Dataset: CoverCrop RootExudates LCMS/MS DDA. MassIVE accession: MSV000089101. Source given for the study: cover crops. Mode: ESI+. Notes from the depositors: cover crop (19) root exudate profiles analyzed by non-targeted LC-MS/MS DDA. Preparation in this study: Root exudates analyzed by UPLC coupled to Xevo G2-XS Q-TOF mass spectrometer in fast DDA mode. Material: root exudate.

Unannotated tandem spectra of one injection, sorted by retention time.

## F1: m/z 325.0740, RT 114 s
minor (<15%):
290.1140 261.0645 246.9975 241.0414 225.0182 210.1067 207.0893 175.9843 175.0601 128.1045 126.0034 121.0364 119.0884 102.0668
moderate (15-50%):
251.0805 102.0584
major (>50%):
250.0700 149.0260

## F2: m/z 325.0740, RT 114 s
minor (<15%):
266.0105 263.1004 220.9234 208.0398 190.0845 160.0374 152.9983 143.0836 134.0353 132.0711 130.0411 103.0611
moderate (15-50%):
251.0707 250.0895 102.0613 102.0537
major (>50%):
250.0716 149.0275

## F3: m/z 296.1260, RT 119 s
minor (<15%):
279.1161 278.1539 278.1219 278.1114 276.0589 260.1099 250.1234 242.1525 242.1349 238.1333 225.0950 120.0798 100.0432 83.0374
moderate (15-50%):
261.1237 237.1335 179.1223
major (>50%):
237.1196

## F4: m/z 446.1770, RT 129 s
minor (<15%):
416.1298 403.1519 354.1375 347.1110 317.0902 306.0892 300.0796 282.1145 275.0740 271.0360 269.1239 245.0593 242.0425 183.0744 169.0699 132.0304 131.1075
major (>50%):
305.0877

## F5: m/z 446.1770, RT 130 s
minor (<15%):
406.0555 403.0727 344.0505 306.0853 276.0856 271.0786 253.0563 242.1490 231.0598 213.0172 207.0728 155.1220 154.0598 114.0969 101.0772
moderate (15-50%):
305.1025 245.0696
major (>50%):
305.0861

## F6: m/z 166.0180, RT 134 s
minor (<15%):
150.0916 148.1104 139.0538 122.0266 120.0402 119.0760 108.0748 108.0433 106.0657 103.0190 93.0352 92.0181 81.0708 80.0553 79.0556 78.0367
major (>50%):
84.9649 84.9595

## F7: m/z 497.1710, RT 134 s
minor (<15%):
454.2669 440.1840 381.1122 368.1129 357.1611 348.0969 336.1719 296.0920 283.0577 282.0504 270.0587 256.1679 254.1688 247.0492 221.0829 221.0501
moderate (15-50%):
408.1576
major (>50%):
282.0706

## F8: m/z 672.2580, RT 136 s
minor (<15%):
541.1276 492.5459 453.1642 401.0083 388.1100 364.1932 327.0983 243.1372 232.1566 227.0955 220.0573 196.1386 180.1446
moderate (15-50%):
672.2638 655.2761 215.1510 214.1483
major (>50%):
654.2663

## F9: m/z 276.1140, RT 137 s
minor (<15%):
259.1389 246.0681 241.1273 240.1285 240.1187 237.0332 231.1477 176.0534 141.0251 114.0585 112.0423 112.0383 98.0737 84.0451
moderate (15-50%):
258.1459 258.1313
major (>50%):
158.0457 97.0306

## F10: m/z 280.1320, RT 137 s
minor (<15%):
219.1719 203.0570 185.0693 184.0472 183.1182 174.0605 153.1880 141.0523 114.9509 91.0536
moderate (15-50%):
202.8762 201.0500 135.1090 120.0799 119.0523
major (>50%):
202.0569 202.0476 136.0743

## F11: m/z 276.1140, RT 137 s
minor (<15%):
241.1419 212.1235 205.0895 159.0501 149.0805 141.0223 122.0750 121.0339 104.0752 84.0437
moderate (15-50%):
258.1426 176.0549 158.0461 158.0403 114.0565 112.0421
major (>50%):
258.1312 97.0296

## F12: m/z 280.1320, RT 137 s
minor (<15%):
218.0781
moderate (15-50%):
207.1159 201.0530 199.0470 181.9820 163.0393 154.0559 149.0343 138.0619 136.0789 136.0723 130.0748 121.0673 121.0473 119.0567
major (>50%):
202.0553 202.0460 201.0447

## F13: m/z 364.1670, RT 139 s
minor (<15%):
346.2040 278.1105 251.0687 245.0344 233.1601 232.1551 232.0324 222.0810 215.1499 196.1391 196.1296 185.0409 179.0815 172.1297 132.0656 115.0367
moderate (15-50%):
346.1859
major (>50%):
214.1468

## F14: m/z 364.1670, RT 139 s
minor (<15%):
268.0966 268.0861 258.0139 251.0696 232.1535 220.9014 215.1468 196.1427 196.1315 191.0501 188.0651 185.1426 185.0125 135.0578 132.0676 114.0545
moderate (15-50%):
346.1832
major (>50%):
214.1441

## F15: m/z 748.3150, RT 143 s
minor (<15%):
682.3243 552.6010 360.1478 328.1177 178.1237
moderate (15-50%):
731.3299 731.2960 674.1067 437.0966 434.9713 406.2290 264.1881 262.1635 245.1556 226.1372
major (>50%):
730.3244 730.3019 244.1521

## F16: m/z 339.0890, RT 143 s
minor (<15%):
308.0875 299.0828 255.1007 252.9822 178.0498 163.0451 150.1245 138.0592 132.0478 130.0356 107.0269
moderate (15-50%):
220.0927 191.1232 151.0965 147.0449 132.0626
major (>50%):
174.0621 174.0516

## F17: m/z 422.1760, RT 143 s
minor (<15%):
405.1898 404.2167 404.1936 361.1782 342.1696 278.1533 277.0569 276.1477 276.1372 259.1396 228.1013 226.1419 223.1129 221.9227 172.0679 115.0457
moderate (15-50%):
244.1673
major (>50%):
244.1547

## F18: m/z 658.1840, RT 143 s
moderate (15-50%):
606.2252 599.9548 595.0983 566.9118 528.1478 517.0944 508.2494 496.0803 495.0550 489.4291 464.2446 456.2093 442.7119 359.0331 327.0612 201.1228 99.0399
major (>50%):
327.1337

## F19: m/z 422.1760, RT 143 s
minor (<15%):
292.1618 276.9926 276.1605 249.1331 245.1571 244.0742 235.0680 226.1529 149.0989 148.0761 110.0615
moderate (15-50%):
404.1869 342.1646 259.1440 258.1409 244.1671 217.1081
major (>50%):
244.1554

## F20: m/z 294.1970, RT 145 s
minor (<15%):
260.1496 253.0353 224.0890 212.0575 206.1030 197.0887 175.0616 173.0678 166.0113 159.0802 155.9519 126.1281 124.0808 120.0809 100.1217 91.0589 83.0903
major (>50%):
100.1129

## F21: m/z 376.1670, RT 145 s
minor (<15%):
347.0654 331.1164 294.1259 293.1566 245.1631 245.1144 234.0627 203.9700 193.0652 172.0563 149.0282 112.0762 106.0756 97.0293 96.0446
moderate (15-50%):
226.1556 226.1452
major (>50%):
244.1547

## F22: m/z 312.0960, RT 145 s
minor (<15%):
243.0645 226.0412 212.0759 195.0800 184.0112 178.0579 178.0145 167.0863 154.0544 153.0666 121.0697
moderate (15-50%):
295.1367 231.1143 231.0963 181.0872 139.0592 70.0655
major (>50%):
180.0909

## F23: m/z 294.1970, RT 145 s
minor (<15%):
273.1625 244.0739 237.0927 215.0360 193.0939 162.0686 152.0354 146.0985 144.0765 139.0505 84.0853
moderate (15-50%):
219.0968 120.0820 119.0580 101.1249 100.1217 83.0842
major (>50%):
100.1126

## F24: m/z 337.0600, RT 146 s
moderate (15-50%):
332.1721 294.1731 271.0457 231.8767 221.1144 194.0302 190.0702 179.0983 176.9923 176.0744 167.0148 138.0745 134.1107 130.0825
major (>50%):
280.1599 204.0755 167.0564 95.0358

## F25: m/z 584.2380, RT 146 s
minor (<15%):
568.2696 567.2492 566.2557 499.1133 452.2125 425.2231 380.1554 378.1495 340.0396 316.0123 261.1563 244.1698 173.0994 167.0939
moderate (15-50%):
424.2181 406.2190 244.1559
major (>50%):
406.2071

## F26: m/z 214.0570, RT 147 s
minor (<15%):
186.0861 154.0679 153.1388 145.0278 128.0525 117.0348 114.0536 105.0329 95.0312 91.0525 77.0338
moderate (15-50%):
186.0953 141.0769 130.0802 122.0593 115.0528 113.0725
major (>50%):
170.1001

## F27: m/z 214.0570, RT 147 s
moderate (15-50%):
187.1013 167.0802 158.0699 133.0546 132.8991 131.0572 117.0400 116.0413 112.1136 92.0540 91.0603 87.0430 84.9604
major (>50%):
186.0920 171.1064 170.0982 154.0635 130.0722

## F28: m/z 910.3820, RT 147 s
minor (<15%):
893.3753 892.4044 892.3326 753.7650 631.0799 630.5081 600.0397 597.1474 526.0412 491.0156 462.9650 453.5157 373.0589 262.1772 244.1561 226.1554
moderate (15-50%):
892.3697
major (>50%):
910.3774

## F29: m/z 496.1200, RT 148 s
minor (<15%):
441.1365 375.9811 351.1620 347.0400 306.1506 281.1367 265.1544 255.0533 242.0376 214.1483 214.1397 155.0933
moderate (15-50%):
374.1123 374.1010 363.0879 348.1010 347.1120
major (>50%):
347.0919

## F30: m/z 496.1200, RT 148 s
minor (<15%):
469.1366 469.1225 464.2155 453.2017 441.1392 375.1418 375.1102 365.1080 348.1056 348.0908 273.7917 252.0069 217.1178 214.1479 140.0780
moderate (15-50%):
374.1066 363.0909
major (>50%):
347.0950
